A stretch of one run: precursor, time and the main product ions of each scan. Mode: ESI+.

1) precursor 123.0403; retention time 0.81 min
Product m/z	norm. int.
100.0244	1.00
82.0138	0.65
79.0179	0.56
88.0232	0.51
118.0350	0.20
84.9597	0.18
56.9651	0.16
70.0126	0.13
97.0285	0.02
86.9925	0.02

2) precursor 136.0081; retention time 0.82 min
Product m/z	norm. int.
84.9597	1.00
128.0193	0.50
110.0088	0.17
100.0244	0.07
82.0138	0.06
102.9702	0.06
129.0204	0.05
86.9927	0.04
68.9822	0.03
56.9651	0.03

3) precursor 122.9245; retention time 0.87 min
Product m/z	norm. int.
88.0232	1.00
79.0179	0.80
56.9649	0.30
122.9243	0.30
70.0127	0.14
100.0243	0.10
82.0140	0.10
79.1138	0.07

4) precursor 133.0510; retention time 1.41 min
Product m/z	norm. int.
87.0997	1.00
86.0964	0.22
61.0109	0.15
62.0141	0.10
62.0101	0.04

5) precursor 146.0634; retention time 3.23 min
Product m/z	norm. int.
87.0264	1.00
146.0616	0.88
82.0652	0.88
101.0421	0.86
61.0109	0.82
98.0601	0.74
55.0546	0.51
129.0369	0.35
65.0057	0.34
118.0653	0.32

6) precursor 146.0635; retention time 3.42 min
Product m/z	norm. int.
146.0611	1.00
87.0264	0.86
101.0420	0.79
61.0109	0.74
82.0652	0.71
98.0601	0.55
55.0546	0.50
65.0057	0.29
129.0368	0.29
81.0335	0.22

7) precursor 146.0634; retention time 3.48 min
Product m/z	norm. int.
146.0605	1.00
87.0263	0.55
101.0420	0.55
61.0109	0.53
82.0652	0.53
98.0601	0.45
55.0545	0.33
129.0370	0.23
81.0335	0.19
65.0057	0.18

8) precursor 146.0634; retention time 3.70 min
Product m/z	norm. int.
146.0608	1.00
87.0264	0.40
82.0652	0.36
101.0421	0.36
61.0109	0.35
98.0602	0.27
55.0545	0.23
129.0369	0.16
65.0058	0.15
81.0336	0.12

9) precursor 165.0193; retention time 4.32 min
Product m/z	norm. int.
106.0407	1.00
105.0369	0.56
165.0232	0.10
62.9901	0.05
77.0056	0.05
76.0215	0.03
78.0088	0.03

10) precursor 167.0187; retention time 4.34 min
Product m/z	norm. int.
84.9597	1.00
108.0361	0.33
106.0407	0.31
102.9703	0.21
107.0327	0.17
105.0370	0.11
143.9968	0.10
125.9862	0.09
149.0233	0.07
120.9807	0.07

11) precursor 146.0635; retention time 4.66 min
Product m/z	norm. int.
146.0604	1.00
87.0264	0.37
101.0421	0.31
61.0109	0.30
82.0653	0.30
98.0601	0.29
55.0546	0.24
129.0370	0.12
65.0058	0.10
81.0337	0.09

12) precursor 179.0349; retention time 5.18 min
Product m/z	norm. int.
115.0410	1.00
114.0373	0.38
120.0562	0.14
71.9903	0.09
56.0579	0.06
119.0525	0.06
179.0388	0.05
55.0546	0.04
72.9936	0.03

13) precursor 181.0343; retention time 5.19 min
Product m/z	norm. int.
117.0365	1.00
115.0411	0.96
116.0331	0.34
114.0373	0.22
120.0563	0.14
122.0518	0.12
56.0579	0.12
181.0347	0.08
73.9861	0.08
71.9903	0.07

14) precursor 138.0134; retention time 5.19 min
Product m/z	norm. int.
56.9651	1.00
106.0193	0.82
55.0546	0.64
115.0245	0.32
97.0139	0.22
74.9754	0.04
136.0123	0.04
119.9190	0.04
116.9718	0.03
138.0165	0.03

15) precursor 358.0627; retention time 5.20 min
Product m/z	norm. int.
114.0373	1.00
115.0410	0.52
116.0331	0.33
117.0364	0.18
180.0311	0.17
179.0387	0.16
178.0356	0.16
181.0345	0.14
119.0526	0.11
120.0564	0.05

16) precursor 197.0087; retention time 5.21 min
Product m/z	norm. int.
114.0373	1.00
116.0331	0.76
55.0546	0.46
180.0310	0.35
119.0525	0.16
56.9651	0.12
147.0314	0.11
71.9903	0.10
61.0109	0.09
156.0367	0.09

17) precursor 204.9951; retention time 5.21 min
Product m/z	norm. int.
55.0545	1.00
119.0526	0.78
114.0372	0.51
71.9903	0.34
185.9672	0.22
65.0058	0.18
177.9079	0.09
149.0234	0.06
195.9187	0.04
187.9825	0.04

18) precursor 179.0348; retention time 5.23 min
Product m/z	norm. int.
115.0410	1.00
114.0373	0.36
120.0562	0.13
71.9903	0.09
56.0579	0.06
119.0527	0.05
55.0546	0.04
72.9936	0.03
179.0385	0.03

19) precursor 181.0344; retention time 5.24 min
Product m/z	norm. int.
117.0365	1.00
115.0410	0.97
116.0331	0.37
114.0373	0.23
122.0517	0.14
120.0563	0.11
56.0579	0.11
181.0344	0.10
71.9904	0.07
55.0546	0.06

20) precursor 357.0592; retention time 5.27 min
Product m/z	norm. int.
114.0373	1.00
116.0331	0.29
178.0356	0.22
180.0312	0.20
119.0527	0.08
115.0408	0.04
98.0601	0.03
71.9902	0.03
121.0486	0.02
55.0546	0.02

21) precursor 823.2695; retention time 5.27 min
Product m/z	norm. int.
130.0652	1.00
179.0485	0.45
308.0910	0.19
162.0219	0.16
233.0589	0.13
76.0216	0.10

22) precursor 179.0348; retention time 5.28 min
Product m/z	norm. int.
115.0410	1.00
114.0373	0.38
120.0563	0.14
71.9903	0.08
56.0579	0.06
119.0527	0.06
55.0545	0.05
179.0385	0.05
72.9935	0.03

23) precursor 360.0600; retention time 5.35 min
Product m/z	norm. int.
209.0706	1.00
207.0653	0.97
175.0391	0.46
208.0687	0.46
177.0445	0.24
176.0425	0.16
299.0440	0.10
147.0442	0.10
281.0331	0.07
119.0492	0.06

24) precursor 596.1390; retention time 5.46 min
Product m/z	norm. int.
209.0589	1.00
256.0595	0.82
175.0979	0.69
210.0667	0.43
212.0585	0.35
84.0557	0.23
174.0901	0.10
128.0262	0.09
207.0655	0.02
56.0498	0.02

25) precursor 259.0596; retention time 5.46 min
Product m/z	norm. int.
212.0593	1.00
176.1017	0.84
215.0591	0.18
84.0557	0.18
213.0672	0.15
175.0946	0.12
131.0269	0.11
85.0598	0.09
130.0235	0.07
259.0593	0.07

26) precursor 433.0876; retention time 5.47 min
Product m/z	norm. int.
209.0589	1.00
256.0595	0.80
175.0979	0.66
210.0667	0.44
212.0585	0.35
114.0373	0.29
84.0557	0.20
178.0355	0.13
174.0902	0.10
128.0262	0.07

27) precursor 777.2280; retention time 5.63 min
Product m/z	norm. int.
130.0652	1.00
179.0486	0.26
162.0219	0.12
233.0589	0.08
308.0910	0.08
76.0216	0.07

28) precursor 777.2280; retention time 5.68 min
Product m/z	norm. int.
130.0653	1.00
179.0486	0.26
162.0220	0.12
308.0912	0.08
233.0592	0.07
76.0216	0.07
70.0653	0.03
86.0964	0.03
129.1024	0.03
72.0810	0.02

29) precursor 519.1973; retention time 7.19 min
Product m/z	norm. int.
130.0653	1.00
322.2095	0.28
340.2201	0.16
248.1727	0.11
321.2061	0.10
266.1833	0.09
247.1693	0.06
265.1798	0.06
339.2168	0.06
220.1780	0.04

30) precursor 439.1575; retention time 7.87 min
Product m/z	norm. int.
220.0825	1.00
156.0843	0.31
97.1013	0.07
147.0840	0.05
123.1040	0.04
55.0546	0.02

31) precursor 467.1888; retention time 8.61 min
Product m/z	norm. int.
234.0980	1.00
170.0998	0.40
69.0700	0.10
161.0995	0.05
154.1226	0.03
114.0373	0.03
137.1199	0.02
111.1168	0.02

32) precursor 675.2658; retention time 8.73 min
Product m/z	norm. int.
675.2657	1.00
644.2504	0.49
643.2383	0.37
657.2545	0.36
497.1856	0.05
557.2028	0.04
616.2171	0.03
299.3580	0.02
527.8810	0.02
202.1657	0.02

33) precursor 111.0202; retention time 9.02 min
Product m/z	norm. int.
88.0043	1.00
97.0097	0.69
88.0232	0.20
79.0179	0.19
56.9651	0.14
87.0040	0.13
106.0149	0.05
69.0699	0.02
60.0447	0.02
83.0602	0.02

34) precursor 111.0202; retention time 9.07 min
Product m/z	norm. int.
88.0043	1.00
97.0096	0.67
79.0179	0.23
88.0232	0.19
56.9651	0.13
87.0041	0.11
106.0149	0.09
60.0446	0.05

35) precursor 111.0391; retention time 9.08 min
Product m/z	norm. int.
88.0043	1.00
97.0097	0.73
79.0179	0.20
88.0232	0.18
56.9652	0.14
87.0042	0.11
106.0148	0.05
60.0445	0.04
70.0127	0.04
69.0699	0.02

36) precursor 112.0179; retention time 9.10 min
Product m/z	norm. int.
89.0020	1.00
98.0074	0.71
95.0604	0.08
107.0126	0.07
88.0044	0.04
70.0653	0.03
79.9964	0.03
97.0093	0.02

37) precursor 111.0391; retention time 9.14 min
Product m/z	norm. int.
88.0043	1.00
97.0096	0.79
88.0232	0.21
79.0180	0.16
56.9651	0.13
87.0041	0.11
106.0148	0.04
70.0127	0.03
78.9988	0.02
69.0699	0.02

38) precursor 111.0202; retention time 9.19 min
Product m/z	norm. int.
97.0096	1.00
88.0043	0.91
88.0232	0.26
79.0179	0.19
56.9651	0.13
87.0041	0.11
106.0149	0.09
60.0446	0.04
78.9991	0.04
69.0699	0.04

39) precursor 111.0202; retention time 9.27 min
Product m/z	norm. int.
88.0042	1.00
97.0095	0.72
88.0232	0.17
79.0179	0.17
87.0040	0.13
56.9651	0.12
106.0147	0.06
70.0125	0.05
69.0699	0.04
60.0445	0.02

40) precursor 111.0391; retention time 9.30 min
Product m/z	norm. int.
88.0042	1.00
97.0096	0.75
79.0179	0.22
88.0231	0.13
56.9651	0.12
87.0042	0.09
106.0152	0.04
69.0702	0.02
70.0129	0.02

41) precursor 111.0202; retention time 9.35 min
Product m/z	norm. int.
88.0042	1.00
97.0096	0.79
88.0232	0.18
79.0179	0.16
56.9650	0.13
87.0040	0.12
106.0148	0.04
96.0095	0.02

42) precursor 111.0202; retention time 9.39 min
Product m/z	norm. int.
97.0095	1.00
88.0043	0.86
88.0232	0.22
79.0179	0.16
56.9651	0.13
87.0039	0.10
106.0148	0.07
60.0444	0.03
69.0697	0.02
78.9991	0.02

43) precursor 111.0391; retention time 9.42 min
Product m/z	norm. int.
88.0043	1.00
97.0096	0.79
88.0231	0.19
79.0179	0.17
56.9651	0.12
87.0042	0.11
106.0147	0.04
78.9989	0.04
69.0699	0.02

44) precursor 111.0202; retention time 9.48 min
Product m/z	norm. int.
88.0043	1.00
97.0096	0.66
88.0231	0.18
79.0179	0.17
56.9650	0.14
87.0041	0.10
106.0147	0.06
69.0699	0.04
60.0445	0.02

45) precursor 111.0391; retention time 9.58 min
Product m/z	norm. int.
88.0043	1.00
97.0096	0.72
88.0230	0.16
79.0180	0.15
56.9650	0.11
87.0041	0.10
106.0148	0.05
69.0700	0.02
70.0126	0.02

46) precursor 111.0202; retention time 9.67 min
Product m/z	norm. int.
88.0043	1.00
97.0096	0.69
88.0231	0.20
79.0179	0.16
56.9650	0.12
87.0039	0.09
106.0152	0.06
60.0448	0.04
69.0702	0.02

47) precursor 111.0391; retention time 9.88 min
Product m/z	norm. int.
88.0043	1.00
97.0096	0.71
88.0230	0.15
79.0178	0.14
56.9651	0.11
87.0041	0.11
106.0149	0.05
69.0699	0.04
69.0447	0.03
60.0445	0.02

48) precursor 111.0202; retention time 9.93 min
Product m/z	norm. int.
88.0043	1.00
97.0096	0.75
79.0179	0.13
56.9651	0.09
87.0042	0.09
106.0151	0.07
60.0447	0.02

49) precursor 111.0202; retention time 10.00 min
Product m/z	norm. int.
88.0042	1.00
97.0096	0.73
88.0231	0.15
79.0180	0.12
56.9651	0.10
87.0042	0.07
106.0152	0.06
70.0128	0.02

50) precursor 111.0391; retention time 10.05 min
Product m/z	norm. int.
88.0043	1.00
97.0096	0.71
88.0231	0.14
79.0179	0.10
56.9651	0.08
106.0149	0.07
87.0041	0.06
69.0699	0.03
78.9989	0.02
83.0604	0.02

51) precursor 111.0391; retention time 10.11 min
Product m/z	norm. int.
88.0042	1.00
97.0096	0.74
88.0231	0.14
79.0177	0.13
56.9651	0.11
87.0040	0.10
106.0146	0.08
60.0445	0.02

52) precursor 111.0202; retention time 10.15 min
Product m/z	norm. int.
88.0043	1.00
97.0096	0.74
79.0180	0.14
87.0043	0.09
56.9650	0.07
106.0150	0.05
78.9988	0.03

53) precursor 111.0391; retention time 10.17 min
Product m/z	norm. int.
88.0042	1.00
97.0096	0.80
79.0179	0.13
56.9650	0.07
87.0042	0.06
106.0150	0.06
78.9988	0.04
69.0700	0.02

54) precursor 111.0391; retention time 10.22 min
Product m/z	norm. int.
88.0042	1.00
97.0095	0.78
106.0149	0.07
56.9650	0.06
87.0040	0.05
79.0179	0.04
69.0700	0.03

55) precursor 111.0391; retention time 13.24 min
Product m/z	norm. int.
88.0042	1.00
97.0096	0.76
87.0040	0.15
106.0148	0.05
78.9987	0.04
66.0988	0.02
75.9056	0.02
70.9698	0.02

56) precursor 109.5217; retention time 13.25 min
Product m/z	norm. int.
87.0041	1.00
96.0094	0.20
86.0063	0.06
77.9987	0.06
72.9372	0.02

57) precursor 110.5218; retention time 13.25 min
Product m/z	norm. int.
87.0041	1.00
96.0094	0.17
88.0042	0.17
97.0096	0.14
77.9987	0.07
72.9370	0.03
90.9477	0.02

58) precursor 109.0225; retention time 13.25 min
Product m/z	norm. int.
86.0064	1.00
95.0117	0.18
77.0010	0.06
74.9976	0.04
70.9419	0.03

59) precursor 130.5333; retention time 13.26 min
Product m/z	norm. int.
87.0040	1.00
113.9637	0.27
96.0093	0.10
77.9987	0.09

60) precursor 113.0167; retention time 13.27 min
Product m/z	norm. int.
99.0060	1.00
90.0008	0.96
83.0605	0.29
98.0075	0.18
108.0117	0.16
89.0022	0.14
69.0450	0.05
70.0291	0.03

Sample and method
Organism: Arabidopsis thaliana
Instrument: Q Exactive
This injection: genotype: tt4-2 mutant
Title: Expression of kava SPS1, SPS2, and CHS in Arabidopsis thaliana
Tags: kava, Piper methysticum
MassIVE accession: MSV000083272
